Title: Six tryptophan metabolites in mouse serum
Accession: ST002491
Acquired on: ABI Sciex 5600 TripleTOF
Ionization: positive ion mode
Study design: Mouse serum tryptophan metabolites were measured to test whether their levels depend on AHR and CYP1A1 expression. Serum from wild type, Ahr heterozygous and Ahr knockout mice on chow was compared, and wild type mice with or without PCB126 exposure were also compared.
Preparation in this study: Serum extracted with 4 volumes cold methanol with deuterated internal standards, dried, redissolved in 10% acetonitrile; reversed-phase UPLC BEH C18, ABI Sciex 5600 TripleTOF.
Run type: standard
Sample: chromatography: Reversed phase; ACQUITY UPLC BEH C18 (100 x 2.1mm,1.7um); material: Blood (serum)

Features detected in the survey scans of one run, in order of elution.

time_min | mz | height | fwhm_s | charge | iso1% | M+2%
13.39 | 454.3001 | 7.3e2 | 26 | - | - | -
13.39 | 794.4391 | 6.8e2 | 17 | - | - | -
13.43 | 798.5691 | 1.6e3 | 19 | - | - | -
13.43 | 878.5371 | 1.4e3 | 10 | - | - | -
13.43 | 758.4561 | 1.3e3 | 26 | - | - | -
13.43 | 811.0311 | 9.5e2 | 17 | - | - | -
13.43 | 874.5542 | 9.4e2 | 24 | - | - | -
13.43 | 403.2746 | 8.7e2 | 19 | - | - | -
13.43 | 907.5765 | 7.5e2 | 29 | - | - | -
13.46 | 787.0395 | 1.3e3 | 14 | - | - | -
13.46 | 383.3673 | 1.1e3 | 45 | - | - | -
13.50 | 404.2814 | 1.4e3 | 21 | - | - | -
13.50 | 418.7521 | 1.3e3 | 33 | - | - | -
13.50 | 409.7510 | 8.7e2 | 14 | - | - | -
13.54 | 738.5102 | 1.5e3 | 36 | - | - | -
13.54 | 83.9967 | 1.4e3 | 254 | - | - | -
13.54 | 809.6521 | 1.1e3 | 43 | - | - | -
13.54 | 363.1658 | 1.1e3 | 138 | - | - | -
13.54 | 842.5876 | 7.6e2 | 10 | - | - | -
13.54 | 676.4568 | 7.0e2 | 29 | - | - | -
13.62 | 748.5758 | 1.6e3 | 36 | - | - | -
13.62 | 806.0646 | 1.5e3 | 24 | - | - | -
13.62 | 783.0654 | 1.4e3 | 69 | - | - | -
13.62 | 529.3110 | 1.4e3 | 24 | - | - | -
13.62 | 777.5878 | 1.3e3 | 21 | - | - | -
13.62 | 406.2496 | 1.2e3 | 38 | - | - | -
13.62 | 910.5117 | 1.2e3 | 38 | - | - | -
13.62 | 403.7765 | 1.1e3 | 33 | - | - | -
13.62 | 742.5724 | 1.1e3 | 26 | - | - | -
13.66 | 406.7471 | 1.6e3 | 38 | 2 | 71 | -
13.66 | 739.5107 | 1.3e3 | 64 | - | - | -
13.66 | 331.2091 | 9.5e2 | 17 | - | - | -
13.70 | 765.5603 | 1.3e3 | 31 | - | - | -
13.70 | 847.5401 | 1.3e3 | 14 | - | - | -
13.70 | 803.6060 | 1.2e3 | 14 | - | - | -
13.70 | 423.7722 | 1.0e3 | 52 | - | - | -
13.74 | 866.5844 | 1.4e3 | 19 | - | - | -
13.74 | 916.5153 | 1.3e3 | 43 | - | - | -
13.74 | 353.1568 | 1.3e3 | 24 | - | - | -
13.74 | 792.0435 | 1.2e3 | 17 | - | - | -
13.74 | 740.5141 | 1.1e3 | 29 | - | - | -
13.74 | 337.2336 | 1.1e3 | 36 | - | - | -
13.74 | 404.2793 | 1.1e3 | 21 | - | - | -
13.74 | 388.2474 | 7.4e2 | 21 | - | - | -
13.78 | 866.5403 | 1.4e3 | 31 | - | - | -
13.78 | 800.0327 | 1.1e3 | 50 | - | - | -
13.78 | 724.5245 | 9.9e2 | 24 | - | - | -
13.78 | 193.1597 | 7.9e2 | 21 | - | - | -
13.82 | 477.3145 | 1.1e3 | 17 | - | - | -
13.82 | 874.4686 | 1.0e3 | 19 | - | - | -
13.82 | 98.9610 | 9.2e2 | 254 | - | - | -
13.86 | 770.5035 | 1.3e3 | 14 | - | - | -
13.86 | 297.2424 | 1.2e3 | 12 | - | - | -
13.86 | 422.7567 | 1.0e3 | 21 | - | - | -
13.90 | 866.5139 | 1.3e3 | 40 | - | - | -
13.90 | 782.4144 | 1.3e3 | 17 | - | - | -
13.90 | 822.5996 | 1.1e3 | 17 | - | - | -
13.90 | 195.1021 | 1.1e3 | 21 | - | - | -
13.90 | 853.6138 | 1.0e3 | 19 | - | - | -
13.90 | 348.2006 | 8.9e2 | 14 | - | - | -
13.94 | 786.5199 | 1.4e3 | 21 | - | - | -
13.94 | 865.5202 | 1.4e3 | 19 | - | - | -
13.94 | 849.5729 | 1.4e3 | 26 | - | - | -
13.94 | 910.5330 | 1.3e3 | 52 | - | - | -
13.94 | 754.4538 | 1.3e3 | 21 | - | - | -
13.94 | 126.9618 | 1.2e3 | 152 | - | - | -
13.94 | 758.4550 | 1.2e3 | 26 | - | - | -
13.94 | 760.4582 | 1.1e3 | 10 | - | - | -
13.94 | 441.2130 | 1.1e3 | 29 | - | - | -
13.98 | 781.0899 | 1.5e3 | 17 | - | - | -
13.98 | 812.5959 | 1.4e3 | 19 | - | - | -
13.98 | 794.0672 | 1.3e3 | 21 | 1 | 79 | -
13.98 | 815.5623 | 1.3e3 | 10 | - | - | -
13.98 | 912.5387 | 1.3e3 | 21 | - | - | -
14.02 | 825.5729 | 1.4e3 | 21 | - | - | -
14.02 | 767.5399 | 1.4e3 | 55 | - | - | -
14.02 | 397.7552 | 1.3e3 | 69 | - | - | -
14.02 | 860.6094 | 1.2e3 | 45 | - | - | -
14.02 | 678.4316 | 1.2e3 | 19 | - | - | -
14.02 | 525.3801 | 1.0e3 | 26 | - | - | -
14.02 | 184.9847 | 6.6e2 | 21 | - | - | -
14.06 | 886.5135 | 1.5e3 | 17 | - | - | -
14.06 | 892.5916 | 1.3e3 | 126 | - | - | -
14.06 | 289.1539 | 1.3e3 | 17 | - | - | -
14.06 | 267.1727 | 1.2e3 | 17 | - | - | -
14.06 | 908.5951 | 1.2e3 | 26 | - | - | -
14.06 | 421.7521 | 1.1e3 | 17 | - | - | -
14.06 | 868.5992 | 8.9e2 | 52 | - | - | -
14.06 | 897.5589 | 8.7e2 | 12 | - | - | -
14.06 | 718.5275 | 8.7e2 | 29 | - | - | -
14.06 | 926.5427 | 8.5e2 | 45 | - | - | -
14.10 | 651.4320 | 1.5e3 | 19 | - | - | -
14.10 | 847.5463 | 1.4e3 | 24 | - | - | -
14.10 | 760.4939 | 1.2e3 | 14 | - | - | -
14.10 | 795.6105 | 1.1e3 | 24 | - | - | -
14.10 | 331.2099 | 8.1e2 | 74 | - | - | -
14.14 | 762.5776 | 1.4e3 | 14 | - | - | -
14.14 | 842.5858 | 1.4e3 | 71 | - | - | -
14.14 | 827.6070 | 1.4e3 | 14 | - | - | -
14.14 | 724.5279 | 1.2e3 | 24 | - | - | -
14.14 | 825.5536 | 7.8e2 | 17 | - | - | -
14.18 | 956.5177 | 1.3e3 | 38 | - | - | -
14.18 | 811.0355 | 1.2e3 | 50 | - | - | -
14.18 | 389.7657 | 7.9e2 | 21 | - | - | -
14.18 | 840.5148 | 7.4e2 | 43 | - | - | -
14.22 | 936.5412 | 1.5e3 | 19 | - | - | -
14.22 | 863.5089 | 1.2e3 | 26 | - | - | -
14.22 | 894.6081 | 1.1e3 | 64 | - | - | -
14.22 | 880.5567 | 9.4e2 | 14 | - | - | -
14.22 | 754.1514 | 7.5e2 | 26 | - | - | -
14.22 | 319.1622 | 7.0e2 | 24 | - | - | -
14.22 | 733.4516 | 6.7e2 | 62 | - | - | -
14.26 | 421.2530 | 1.5e3 | 81 | - | - | -
14.26 | 877.5218 | 1.4e3 | 14 | - | - | -
14.26 | 679.4476 | 1.3e3 | 26 | - | - | -
14.26 | 888.5497 | 1.3e3 | 29 | - | - | -
14.26 | 812.0359 | 1.0e3 | 38 | - | - | -
14.26 | 398.2567 | 9.8e2 | 52 | - | - | -
14.26 | 899.5056 | 8.4e2 | 17 | 1 | 91 | -
14.26 | 441.2116 | 7.2e2 | 29 | - | - | -
14.30 | 898.5789 | 1.3e3 | 40 | - | - | -
14.30 | 900.5265 | 1.2e3 | 45 | - | - | -
14.30 | 827.5314 | 1.0e3 | 31 | - | - | -
14.30 | 630.3769 | 1.0e3 | 26 | - | - | -
14.30 | 980.5809 | 7.8e2 | 26 | - | - | -
14.30 | 315.1778 | 7.8e2 | 36 | - | - | -
14.34 | 852.5522 | 1.4e3 | 24 | - | - | -
14.34 | 720.4443 | 9.4e2 | 19 | - | - | -
14.34 | 738.5072 | 9.3e2 | 33 | - | - | -
14.34 | 905.5645 | 8.6e2 | 17 | - | - | -
14.34 | 794.0610 | 7.8e2 | 17 | - | - | -
14.34 | 874.4690 | 4.8e2 | 14 | - | - | -
14.38 | 875.5759 | 1.4e3 | 36 | - | - | -
14.38 | 718.4290 | 1.3e3 | 17 | - | - | -
14.38 | 797.5290 | 1.3e3 | 48 | - | - | -
14.38 | 784.4820 | 1.2e3 | 17 | - | - | -
14.38 | 660.4919 | 1.2e3 | 10 | - | - | -
14.38 | 418.7514 | 1.0e3 | 21 | - | - | -
14.38 | 892.5273 | 1.0e3 | 24 | - | - | -
14.38 | 846.6013 | 7.9e2 | 38 | - | - | -
14.38 | 686.4051 | 6.5e2 | 33 | - | - | -
14.38 | 777.5516 | 6.4e2 | 26 | - | - | -
14.41 | 313.2367 | 1.5e3 | 17 | - | - | -
14.41 | 810.5292 | 1.3e3 | 31 | - | - | -
14.41 | 521.3292 | 1.2e3 | 14 | - | - | -
14.41 | 889.5222 | 1.1e3 | 21 | - | - | -
14.41 | 501.7937 | 1.0e3 | 14 | - | - | -
14.41 | 865.5320 | 1.0e3 | 21 | - | - | -
14.41 | 899.5767 | 9.7e2 | 40 | - | - | -
14.41 | 291.2533 | 9.4e2 | 12 | - | - | -
14.41 | 373.2211 | 8.5e2 | 26 | - | - | -
14.41 | 981.5756 | 7.1e2 | 19 | - | - | -
14.41 | 924.4945 | 6.2e2 | 12 | - | - | -
14.41 | 692.4459 | 6.2e2 | 19 | - | - | -
14.45 | 890.5677 | 1.5e3 | 10 | - | - | -
14.45 | 477.3084 | 9.9e2 | 21 | - | - | -
14.45 | 638.4038 | 8.9e2 | 33 | - | - | -
14.45 | 422.7578 | 8.3e2 | 19 | - | - | -
14.45 | 917.5288 | 8.1e2 | 12 | - | - | -
14.45 | 867.5236 | 7.7e2 | 57 | - | - | -
14.45 | 799.0374 | 6.4e2 | 38 | - | - | -
14.49 | 652.4159 | 1.5e3 | 26 | - | - | -
14.49 | 857.5858 | 1.5e3 | 95 | - | - | -
14.49 | 783.6405 | 1.3e3 | 19 | - | - | -
14.49 | 848.5173 | 1.3e3 | 14 | - | - | -
14.49 | 768.4717 | 1.2e3 | 17 | 1 | 61 | -
14.49 | 858.4852 | 1.0e3 | 10 | - | - | -
14.49 | 672.4116 | 1.0e3 | 12 | - | - | -
14.49 | 822.6008 | 1.0e3 | 31 | - | - | -
14.49 | 936.5377 | 8.9e2 | 43 | - | - | -
14.49 | 877.6057 | 8.8e2 | 31 | - | - | -
14.49 | 447.3839 | 8.6e2 | 52 | - | - | -
14.49 | 273.1669 | 5.2e2 | 19 | - | - | -
14.53 | 846.5190 | 1.2e3 | 14 | - | - | -
14.53 | 718.4604 | 1.1e3 | 31 | 1 | 58 | -
14.53 | 838.5097 | 1.1e3 | 21 | - | - | -
14.53 | 436.2604 | 8.3e2 | 12 | - | - | -
14.53 | 745.4688 | 8.0e2 | 19 | - | - | -
14.53 | 853.5538 | 6.7e2 | 17 | - | - | -
14.57 | 847.5460 | 1.4e3 | 17 | - | - | -
14.57 | 963.5640 | 9.9e2 | 76 | - | - | -
14.57 | 800.5181 | 9.6e2 | 14 | - | - | -
14.57 | 821.5422 | 8.6e2 | 43 | - | - | -
14.57 | 824.0421 | 8.3e2 | 19 | - | - | -
14.57 | 907.5837 | 7.1e2 | 19 | - | - | -
14.57 | 688.4500 | 5.2e2 | 24 | - | - | -
14.61 | 768.4612 | 1.4e3 | 29 | - | - | -
14.61 | 912.5526 | 1.1e3 | 59 | - | - | -
14.61 | 904.4838 | 1.0e3 | 29 | - | - | -
14.61 | 702.4341 | 9.1e2 | 24 | - | - | -
14.61 | 873.5752 | 8.6e2 | 43 | - | - | -
14.61 | 546.3546 | 7.0e2 | 36 | - | - | -
14.61 | 844.5952 | 6.2e2 | 19 | - | - | -
14.61 | 995.5529 | 5.7e2 | 33 | - | - | -
14.61 | 765.5319 | 5.6e2 | 26 | - | - | -
14.61 | 575.5030 | 4.7e2 | 12 | - | - | -
14.65 | 620.3918 | 1.4e3 | 14 | - | - | -
14.65 | 486.2132 | 9.8e2 | 10 | - | - | -
14.65 | 753.5845 | 9.0e2 | 45 | - | - | -
14.65 | 367.3763 | 8.7e2 | 36 | - | - | -
